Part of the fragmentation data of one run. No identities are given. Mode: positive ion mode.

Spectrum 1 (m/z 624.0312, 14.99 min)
mz_values: [622.029, 540.004, 477.987, 558.014, 455.986, 393.969, 475.992, 413.975]
intensity_values: [100, 11, 4, 4, 3, 2, 2, 2]

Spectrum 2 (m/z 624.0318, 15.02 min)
mz_values: [622.029, 540.005, 477.988, 558.015, 393.969, 475.991, 624.031, 415.971, 413.974]
intensity_values: [100, 12, 4, 4, 4, 3, 2, 2, 2]

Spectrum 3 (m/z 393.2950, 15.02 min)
mz_values: [149.023, 150.028, 393.295, 165.148, 229.157, 355.223, 96.958, 227.186, 125.059, 154.053, 375.083, 123.080, 145.064, 339.201, 267.143, 148.118, 325.157, 147.082, 283.230, 323.267, 219.112, 317.308]
intensity_values: [100, 17, 13, 7, 6, 6, 5, 5, 5, 5, 5, 5, 5, 5, 5, 5, 5, 4, 4, 4, 4, 4]

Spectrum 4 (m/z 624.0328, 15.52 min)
mz_values: [622.029, 540.005, 477.989, 558.016, 475.993, 393.970, 455.986, 624.033, 413.978]
intensity_values: [100, 11, 5, 5, 4, 4, 3, 2, 2]

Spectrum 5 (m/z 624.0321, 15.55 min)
mz_values: [622.029, 540.004, 558.017, 477.989, 393.970, 475.992, 455.985, 413.977, 415.970, 624.033, 541.007]
intensity_values: [100, 13, 5, 5, 4, 3, 3, 2, 2, 2, 2]

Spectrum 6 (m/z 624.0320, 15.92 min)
mz_values: [622.029, 540.005, 477.989, 558.015, 393.971, 475.991, 455.986, 413.976, 624.031]
intensity_values: [100, 11, 4, 4, 4, 3, 3, 3, 2]

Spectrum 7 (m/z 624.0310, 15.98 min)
mz_values: [622.028, 540.005, 477.988, 558.015, 393.969, 475.993, 624.031, 455.986]
intensity_values: [100, 12, 5, 4, 3, 3, 3, 2]

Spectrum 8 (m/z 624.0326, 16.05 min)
mz_values: [622.029, 540.005, 477.987, 558.015, 475.993, 393.969, 455.986, 413.976, 331.953, 624.031]
intensity_values: [100, 12, 5, 4, 3, 3, 3, 2, 2, 2]

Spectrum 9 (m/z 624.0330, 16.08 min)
mz_values: [622.029, 540.005, 477.988, 558.014, 393.969, 475.993, 455.985, 624.032]
intensity_values: [100, 12, 5, 4, 3, 3, 3, 2]

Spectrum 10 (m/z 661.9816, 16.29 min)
mz_values: [602.017, 313.200, 622.017, 299.150, 582.012, 424.952, 348.809, 406.360, 523.761, 603.037, 183.109, 153.060, 294.912, 641.988, 397.997, 424.010, 456.902, 507.459, 251.146, 393.969, 419.890, 462.792]
intensity_values: [100, 30, 27, 24, 23, 21, 20, 20, 20, 20, 19, 18, 18, 18, 18, 18, 18, 18, 17, 17, 17, 17]

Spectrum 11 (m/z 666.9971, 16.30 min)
mz_values: [622.031, 540.009, 623.033, 244.130, 603.848, 512.752, 510.616, 602.017, 201.086, 303.072, 499.800, 516.359, 541.002, 330.078, 515.248, 558.011, 211.145, 214.133, 409.906, 531.867, 382.954, 389.054]
intensity_values: [100, 32, 29, 18, 13, 12, 12, 12, 12, 12, 11, 11, 11, 11, 11, 11, 11, 11, 11, 11, 10, 10]

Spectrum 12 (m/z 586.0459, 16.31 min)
mz_values: [558.015, 475.986, 113.071, 508.238, 179.012, 586.044, 129.100, 505.330, 525.182, 188.916, 428.726, 546.591, 110.073, 132.086, 477.002, 164.079, 189.039, 372.163, 304.090, 408.346, 427.188, 327.217]
intensity_values: [100, 24, 23, 18, 17, 17, 16, 14, 14, 14, 14, 14, 13, 13, 12, 12, 12, 12, 12, 12, 12, 12]

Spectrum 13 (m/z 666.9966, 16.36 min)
mz_values: [622.027, 623.026, 179.068, 602.018, 359.239, 522.607, 479.724, 568.314, 136.077, 240.936, 548.852, 289.939, 488.884, 534.814, 214.923, 374.837, 432.157, 191.928, 393.832, 500.449, 541.325, 255.099]
intensity_values: [100, 15, 10, 10, 9, 9, 9, 9, 9, 9, 8, 8, 8, 8, 8, 8, 8, 7, 7, 7, 7, 7]

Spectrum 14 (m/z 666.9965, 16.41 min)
mz_values: [622.024, 623.031, 393.982, 129.099, 622.189, 519.987, 219.106, 355.145, 363.172, 240.133, 624.017, 207.129, 345.180, 370.271, 540.009, 428.298, 137.018, 283.136, 526.275, 137.127, 582.038, 228.154]
intensity_values: [100, 14, 14, 13, 12, 10, 10, 10, 9, 9, 9, 9, 9, 9, 8, 8, 8, 8, 8, 8, 8, 7]

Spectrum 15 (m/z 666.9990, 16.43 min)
mz_values: [622.025, 623.030, 540.003, 541.005, 205.012, 379.469, 514.288, 473.903, 332.017, 120.082, 361.205, 630.242, 406.100, 159.102, 310.189, 428.874, 222.002, 640.021, 152.984, 180.082, 476.100, 477.981]
intensity_values: [100, 33, 15, 13, 10, 10, 10, 10, 9, 9, 9, 9, 9, 9, 9, 9, 9, 9, 8, 8, 8, 8]

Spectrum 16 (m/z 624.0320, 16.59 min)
mz_values: [622.029, 540.004, 477.987, 558.015, 475.992, 393.969, 413.975, 624.031]
intensity_values: [100, 13, 5, 4, 3, 3, 2, 2]

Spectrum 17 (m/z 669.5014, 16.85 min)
mz_values: [622.028, 623.036, 602.014, 521.041, 624.028, 540.000, 477.991, 494.968, 456.974, 585.338, 393.963, 417.206, 111.089, 461.848, 283.849, 369.010, 516.088, 506.882, 509.741, 562.214, 231.028, 280.860]
intensity_values: [100, 24, 16, 15, 15, 14, 13, 13, 12, 12, 11, 11, 11, 11, 10, 10, 10, 10, 10, 10, 10, 9]

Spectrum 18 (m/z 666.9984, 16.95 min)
mz_values: [622.026, 602.011, 540.002, 623.033, 533.905, 624.020, 622.167, 345.195, 383.149, 627.282, 416.970, 270.010, 441.003, 399.227, 474.081, 295.971, 456.375, 341.232, 357.137, 176.975, 624.994, 528.284]
intensity_values: [100, 12, 12, 11, 8, 8, 7, 7, 7, 7, 7, 6, 6, 6, 6, 6, 6, 6, 6, 6, 6, 6]

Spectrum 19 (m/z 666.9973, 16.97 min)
mz_values: [622.025, 540.008, 623.035, 602.021, 413.973, 476.004, 622.128, 393.978, 493.700, 212.922, 648.983, 454.784, 477.996, 624.023, 411.146, 519.997, 331.948, 338.199, 617.849, 416.885, 323.092, 420.208]
intensity_values: [100, 11, 11, 10, 9, 8, 8, 7, 7, 7, 6, 6, 6, 6, 6, 6, 5, 5, 5, 5, 5, 5]

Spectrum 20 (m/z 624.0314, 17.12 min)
mz_values: [622.029, 540.005, 477.987, 558.014, 393.969, 475.992, 455.986, 624.031]
intensity_values: [100, 11, 4, 4, 3, 3, 2, 2]

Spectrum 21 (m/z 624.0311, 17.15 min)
mz_values: [622.029, 540.005, 477.988, 558.016, 393.970, 475.991, 455.985, 624.031, 415.970]
intensity_values: [100, 11, 5, 4, 3, 3, 2, 2, 2]

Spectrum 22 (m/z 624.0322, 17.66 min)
mz_values: [622.029, 540.005, 477.988, 558.016, 393.969, 455.986, 475.991]
intensity_values: [100, 11, 5, 4, 3, 3, 3]

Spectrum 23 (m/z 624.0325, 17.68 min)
mz_values: [622.029, 540.005, 558.015, 477.987, 455.986, 393.970, 475.992, 624.030, 415.972]
intensity_values: [100, 11, 4, 4, 3, 3, 3, 2, 2]

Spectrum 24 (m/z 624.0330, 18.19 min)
mz_values: [622.029, 540.005, 477.987, 558.014, 393.970, 475.993, 455.985, 624.031, 413.977]
intensity_values: [100, 13, 6, 4, 4, 3, 3, 2, 2]

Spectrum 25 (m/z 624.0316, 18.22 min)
mz_values: [622.029, 540.005, 558.015, 477.988, 393.969, 455.986, 475.991, 624.032, 413.974]
intensity_values: [100, 12, 5, 5, 3, 3, 3, 3, 2]

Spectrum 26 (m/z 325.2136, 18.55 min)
mz_values: [323.201, 111.079, 231.215, 165.069, 181.920, 281.191, 205.191, 207.172, 147.116, 161.132, 323.160, 155.148, 229.158, 233.184, 258.274, 285.278, 169.087, 125.028, 150.116, 195.094, 71.996, 95.081]
intensity_values: [100, 97, 74, 68, 67, 63, 59, 59, 57, 56, 56, 55, 55, 55, 55, 55, 54, 53, 53, 52, 50, 50]

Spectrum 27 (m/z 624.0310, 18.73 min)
mz_values: [622.028, 540.004, 477.987, 558.016, 393.968, 475.992, 455.986, 415.971]
intensity_values: [100, 12, 5, 4, 3, 3, 2, 2]

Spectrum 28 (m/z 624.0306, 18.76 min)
mz_values: [622.028, 540.004, 477.988, 558.014, 393.968, 475.992, 455.985, 624.032]
intensity_values: [100, 11, 4, 4, 3, 3, 2, 2]

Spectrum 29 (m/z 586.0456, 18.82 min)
mz_values: [558.011, 586.047, 413.972, 559.011, 301.138, 455.978, 393.971, 475.985, 327.231, 305.243, 494.002, 321.238, 367.282, 123.042, 259.221, 351.252, 255.083, 349.975, 477.993, 373.226, 217.884, 241.142]
intensity_values: [100, 62, 27, 27, 26, 24, 22, 20, 20, 20, 18, 17, 14, 13, 13, 13, 12, 12, 12, 12, 12, 12]

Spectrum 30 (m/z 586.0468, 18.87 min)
mz_values: [558.013, 586.044, 559.016, 321.242, 413.968, 455.982, 301.139, 476.992, 475.981, 211.145, 351.960, 411.981, 227.920, 302.124, 153.058, 318.201, 219.145, 320.229, 269.968, 293.198, 309.137, 333.940]
intensity_values: [100, 27, 18, 15, 15, 14, 14, 11, 10, 10, 10, 10, 10, 10, 9, 9, 9, 9, 9, 9, 9, 9]

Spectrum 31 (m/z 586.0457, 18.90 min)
mz_values: [558.012, 586.044, 301.139, 413.990, 373.964, 559.023, 302.137, 583.387, 393.978, 96.952, 198.936, 243.944, 244.152, 513.414, 269.932, 265.182, 197.129, 455.987, 212.916, 241.940, 273.228, 284.811]
intensity_values: [100, 33, 17, 14, 12, 11, 10, 10, 9, 9, 9, 9, 8, 8, 8, 8, 8, 8, 8, 8, 8, 8]

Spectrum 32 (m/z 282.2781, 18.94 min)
mz_values: [163.146, 107.089, 109.101, 95.084, 201.127, 265.250, 157.103, 282.274, 165.169, 167.142, 173.128, 175.108, 215.142, 155.083, 119.085, 199.146, 197.134, 117.069, 240.264, 115.964, 177.128, 143.087]
intensity_values: [100, 92, 79, 75, 73, 72, 68, 63, 62, 55, 53, 53, 50, 50, 49, 49, 48, 47, 47, 46, 46, 46]

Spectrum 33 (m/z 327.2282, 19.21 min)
mz_values: [327.229, 233.903, 235.905, 153.142, 220.867, 267.268, 149.098, 222.875, 169.106, 210.894, 248.900, 230.878, 241.106, 281.047, 285.274, 325.214, 107.082, 180.168, 231.210, 243.878, 95.087, 116.987]
intensity_values: [100, 16, 15, 15, 14, 14, 14, 14, 13, 12, 12, 12, 12, 11, 11, 11, 11, 11, 11, 11, 11, 11]

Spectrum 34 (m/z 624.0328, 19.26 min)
mz_values: [622.029, 540.005, 477.988, 558.014, 393.970, 455.985, 475.993, 624.033, 413.975, 541.006, 331.953]
intensity_values: [100, 15, 6, 5, 4, 4, 3, 3, 3, 2, 2]

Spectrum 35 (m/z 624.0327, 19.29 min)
mz_values: [622.029, 540.006, 477.987, 558.016, 455.988, 393.970, 475.992, 624.032, 413.978]
intensity_values: [100, 12, 5, 5, 3, 3, 3, 2, 2]

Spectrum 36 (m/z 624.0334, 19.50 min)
mz_values: [622.029, 540.005, 477.989, 558.016, 393.970, 475.992, 455.987, 624.031, 415.971]
intensity_values: [100, 13, 5, 4, 3, 3, 3, 2, 2]

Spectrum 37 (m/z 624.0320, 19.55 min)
mz_values: [622.029, 540.005, 477.988, 558.014, 455.987, 475.994, 393.970, 624.031, 541.007, 413.976]
intensity_values: [100, 12, 5, 4, 4, 3, 3, 2, 2, 2]

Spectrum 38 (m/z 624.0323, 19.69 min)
mz_values: [622.029, 540.005, 477.988, 558.014, 475.992, 455.987, 393.970, 413.975]
intensity_values: [100, 12, 5, 4, 3, 3, 3, 2]

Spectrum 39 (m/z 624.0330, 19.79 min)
mz_values: [622.029, 540.005, 477.988, 558.015, 393.971, 475.993, 455.986, 415.972, 624.032, 331.953]
intensity_values: [100, 14, 5, 5, 3, 3, 3, 3, 2, 2]

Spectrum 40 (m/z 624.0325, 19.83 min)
mz_values: [622.029, 540.005, 477.988, 558.015, 475.992, 393.969, 455.984]
intensity_values: [100, 11, 5, 4, 3, 3, 2]

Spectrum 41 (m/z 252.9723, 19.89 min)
mz_values: [115.963, 117.959, 229.956, 119.956, 116.967, 207.124, 155.971, 155.998, 171.000, 187.959, 192.943, 182.934, 133.918, 141.980, 188.925, 137.961, 148.082, 96.939, 113.967, 135.992, 208.129, 115.848]
intensity_values: [100, 52, 11, 7, 7, 5, 5, 5, 5, 5, 5, 5, 5, 5, 5, 4, 4, 4, 4, 4, 4, 4]

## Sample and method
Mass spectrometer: maXis
Study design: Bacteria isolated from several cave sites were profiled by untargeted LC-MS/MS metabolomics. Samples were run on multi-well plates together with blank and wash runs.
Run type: blank
Project: Cave Bacteria Metabolic Profiling
Repository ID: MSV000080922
